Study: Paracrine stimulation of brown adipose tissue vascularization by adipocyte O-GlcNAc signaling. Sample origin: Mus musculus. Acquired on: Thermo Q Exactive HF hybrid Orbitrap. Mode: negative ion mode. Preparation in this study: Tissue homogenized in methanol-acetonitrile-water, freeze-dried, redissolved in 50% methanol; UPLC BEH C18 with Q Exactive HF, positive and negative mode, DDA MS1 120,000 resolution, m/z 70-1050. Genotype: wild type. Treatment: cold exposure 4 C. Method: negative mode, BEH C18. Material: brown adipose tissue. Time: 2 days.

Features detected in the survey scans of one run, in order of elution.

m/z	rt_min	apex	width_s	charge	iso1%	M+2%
328.045	2.79	1.9e4	4	-	-	-
296.100	2.80	2.8e4	4	-	-	-
129.976	2.80	2.7e4	11	-	-	-
145.942	2.80	2.1e4	374	-	-	-
172.991	2.82	2.5e5	2	-	-	-
562.227	2.82	1.4e4	3	-	-	-
161.046	2.83	8.5e4	8	-	-	-
145.051	2.83	1.7e4	2	-	-	-
326.124	2.85	6.5e4	6	1	14	-
180.067	2.85	2.8e4	6	-	-	-
236.093	2.85	2.1e4	6	1	17	-
164.927	2.85	1.9e4	27	-	-	-
335.155	2.85	1.9e4	6	-	-	-
158.979	2.86	1.4e5	11	-	-	-
134.047	2.86	6.3e4	8	1	6	-
312.095	2.88	1.9e5	3	1	10	-
329.085	2.88	7.2e4	4	1	12	-
191.946	2.88	3.5e4	27	-	-	-
265.119	2.88	3.1e4	8	1	19	-
266.089	2.88	2.5e4	3	1	13	-
242.943	2.88	1.9e4	26	-	-	-
302.066	2.89	7.3e4	3	1	13	32
571.131	2.89	3.6e4	3	-	-	-
251.078	2.90	2.5e4	4	-	-	-
202.018	2.91	3.9e4	4	-	-	-
685.136	2.91	3.5e4	10	2	62	-
322.094	2.91	2.9e4	5	-	-	-
296.114	2.91	2.6e4	6	1	17	-
406.059	2.91	1.5e4	3	-	-	-
161.046	2.92	9.4e4	6	-	-	-
338.072	2.92	6.3e4	5	1	13	-
121.082	2.92	3.6e4	2	-	-	-
124.007	2.93	9.1e4	3	-	-	-
130.992	2.93	7.6e4	49	-	-	-
208.109	2.93	4.5e4	4	-	-	-
501.187	2.93	4.2e4	4	1	23	-
306.071	2.93	2.2e4	3	-	-	-
485.210	2.93	2.2e4	4	1	31	-
165.056	2.93	2.1e4	8	-	-	-
602.279	2.93	1.5e4	5	1	40	-
404.105	2.93	1.4e4	8	-	-	-
288.156	2.93	1.4e4	3	-	-	-
276.101	2.94	1.1e5	6	1	14	-
208.985	2.94	2.7e4	8	-	-	-
328.188	2.94	2.4e4	3	-	-	-
257.049	2.94	2.2e4	14	-	-	-
145.051	2.94	1.8e4	13	-	-	-
423.243	2.94	1.7e4	4	-	-	-
439.217	2.95	1.6e5	4	1	22	-
293.091	2.95	1.5e5	5	1	12	-
124.040	2.95	6.7e4	18	-	-	-
121.082	2.95	6.7e4	3	1	8	-
235.109	2.95	4.9e4	4	1	16	-
455.191	2.95	3.5e4	4	1	21	-
664.304	2.95	3.4e4	4	1	39	-
648.327	2.95	2.8e4	4	1	42	-
222.026	2.95	2.8e4	4	-	-	-
308.099	2.95	2.5e4	8	-	-	-
264.049	2.95	2.1e4	4	-	-	-
268.069	2.95	2.0e4	5	-	-	-
438.211	2.95	2.0e4	4	-	-	-
472.218	2.95	1.9e4	5	-	-	-
208.319	2.95	1.8e4	3	-	-	-
259.130	2.95	1.7e4	4	-	-	-
417.235	2.96	1.4e5	4	1	26	-
101.024	2.96	9.9e4	34	-	-	-
429.199	2.96	8.7e4	3	1	17	-
120.076	2.96	7.4e4	4	-	-	-
231.044	2.96	5.7e4	4	-	-	-
266.072	2.96	5.6e4	4	-	-	-
110.976	2.96	2.3e4	6	-	-	-
146.091	2.96	2.2e4	5	-	-	-
164.124	2.96	2.2e4	4	-	-	-
244.090	2.96	2.1e4	3	-	-	-
328.073	2.96	2.1e4	5	-	-	-
207.911	2.96	2.1e4	4	-	-	-
416.229	2.96	1.8e4	3	-	-	-
179.056	2.96	1.6e4	24	-	-	-
465.175	2.96	1.5e4	3	-	-	-
304.130	2.96	1.5e4	3	-	-	-
271.076	2.97	1.6e5	6	-	-	-
124.007	2.97	1.4e5	4	-	-	-
191.020	2.97	1.1e5	7	1	6	-
75.009	2.97	1.0e5	103	-	-	-
412.204	2.97	8.8e4	3	1	21	-
96.970	2.97	7.6e4	9	-	-	-
133.014	2.97	7.6e4	8	-	-	-
116.929	2.97	6.5e4	8	-	-	-
87.009	2.97	4.0e4	19	-	-	-
301.130	2.97	3.7e4	6	1	18	-
100.934	2.97	3.4e4	10	-	-	-
173.009	2.97	2.2e4	6	-	-	-
643.296	2.97	2.2e4	3	1	43	-
134.895	2.97	2.1e4	10	-	-	-
492.194	2.97	1.8e4	5	-	-	-
206.101	2.97	1.5e4	5	-	-	-
434.186	2.98	9.4e4	3	1	26	-
103.040	2.98	7.9e4	17	-	-	-
88.040	2.98	3.9e4	35	-	-	-
180.034	2.98	2.1e4	5	-	-	-
659.273	2.98	2.1e4	3	1	42	-
142.066	2.98	2.1e4	5	-	-	-
450.159	2.98	2.0e4	3	-	-	-
316.151	2.98	1.7e4	8	-	-	-
116.051	2.99	7.3e4	4	-	-	-
204.080	2.99	3.2e4	4	1	13	-
611.138	2.99	2.5e4	3	-	-	-
496.155	2.99	2.4e4	4	1	26	-
212.104	2.99	2.0e4	8	-	-	-
246.044	2.99	1.8e4	4	-	-	-
355.235	2.99	1.8e4	5	1	20	-
159.093	2.99	1.7e4	4	-	-	-
654.242	2.99	1.5e4	3	-	-	-
409.157	2.99	1.5e4	3	-	-	-
346.162	3.00	1.4e5	3	1	15	-
261.041	3.00	3.9e4	4	-	-	-
407.172	3.00	3.2e4	3	1	24	-
272.079	3.00	2.2e4	5	-	-	-
288.060	3.01	8.3e4	4	1	12	-
429.154	3.01	6.0e4	4	1	23	-
323.041	3.01	1.4e4	5	-	-	-
445.128	3.01	1.4e4	3	-	-	-
320.081	3.02	2.9e5	3	1	11	3
271.070	3.02	7.8e4	4	1	13	-
383.077	3.02	5.9e4	4	1	12	-
296.980	3.02	5.1e4	8	-	-	-
333.040	3.02	5.0e4	4	1	16	-
489.231	3.02	4.1e4	5	1	20	-
491.125	3.02	2.2e4	4	-	-	-
228.034	3.02	1.5e4	4	-	-	-
417.199	3.02	1.4e4	7	-	-	-
475.147	3.02	1.4e4	3	-	-	-
317.063	3.03	2.9e4	4	-	-	-
433.172	3.03	2.0e4	12	-	-	-
396.127	3.03	1.7e4	4	-	-	-
401.028	3.04	1.4e4	4	-	-	-
572.115	3.05	7.2e4	3	1	16	-
226.120	3.06	1.4e4	4	-	-	-
158.979	3.07	1.3e5	2	-	-	-
426.236	3.07	5.5e4	6	1	19	-
281.107	3.07	3.7e4	32	1	15	-
112.986	3.11	1.2e5	7	-	-	-
101.024	3.11	9.3e4	11	-	-	-
124.040	3.11	6.0e4	3	-	-	-
686.144	3.11	6.6e4	3	1	29	4
145.051	3.11	1.5e4	2	-	-	-
560.591	3.13	4.5e4	3	2	36	-
415.220	3.13	1.7e4	8	1	22	-
204.067	3.14	4.8e4	7	1	13	-
725.120	3.14	2.2e4	3	2	45	-
582.191	3.15	6.7e4	5	1	23	7
344.183	3.15	1.5e4	4	-	-	-
594.337	3.15	1.4e4	5	1	31	-
161.046	3.16	9.1e4	16	-	-	-
126.905	3.16	6.0e4	5	-	-	-
421.220	3.17	1.5e4	4	1	25	-
171.012	3.18	4.0e4	6	-	-	-
145.051	3.18	1.6e4	5	-	-	-
645.323	3.18	1.4e4	3	1	30	-
412.257	3.19	1.5e4	5	1	18	-
304.914	3.20	2.6e4	32	-	-	-
383.241	3.20	1.7e4	7	1	19	-
260.104	3.21	2.1e4	4	-	-	-
371.105	3.21	1.8e4	3	-	-	-
273.091	3.21	1.4e4	13	-	-	-
229.156	3.22	1.9e4	7	-	-	-
103.040	3.22	6.4e4	8	-	-	-
145.051	3.22	1.6e4	3	-	-	-
112.986	3.23	1.3e5	8	-	-	-
101.024	3.23	9.2e4	3	-	-	-
326.063	3.23	7.7e4	4	1	15	-
299.044	3.23	1.6e4	4	-	-	-
263.067	3.24	3.7e4	4	1	10	-
358.198	3.24	1.4e4	8	-	-	-
186.114	3.26	1.5e5	6	1	9	-
74.025	3.26	2.0e4	7	-	-	-
399.144	3.26	1.5e4	9	1	24	-
103.040	3.28	5.5e4	2	-	-	-
241.119	3.28	3.3e4	6	1	11	-
188.039	3.28	1.4e4	6	-	-	-
101.024	3.30	8.5e4	3	-	-	-
595.142	3.30	5.5e4	3	1	21	-
161.046	3.30	8.7e4	4	-	-	-
126.905	3.30	6.1e4	10	-	-	-
320.081	3.30	5.1e4	7	1	12	-
172.098	3.32	8.7e4	6	-	-	-
158.979	3.32	1.4e5	7	-	-	-
145.051	3.32	1.4e4	3	-	-	-
528.278	3.33	2.7e4	6	-	-	-
175.969	3.34	1.5e4	31	-	-	-
101.024	3.35	9.4e4	4	-	-	-
288.936	3.35	2.5e4	32	-	-	-
328.188	3.35	1.6e4	11	-	-	-
191.946	3.36	4.1e4	32	-	-	-
530.122	3.37	1.8e4	3	2	55	-
161.046	3.37	8.2e4	3	-	-	-
112.986	3.38	1.4e5	6	1	3	-
101.024	3.40	8.4e4	2	-	-	-
88.040	3.40	3.1e4	3	-	-	-
170.082	3.41	2.1e4	7	1	13	-
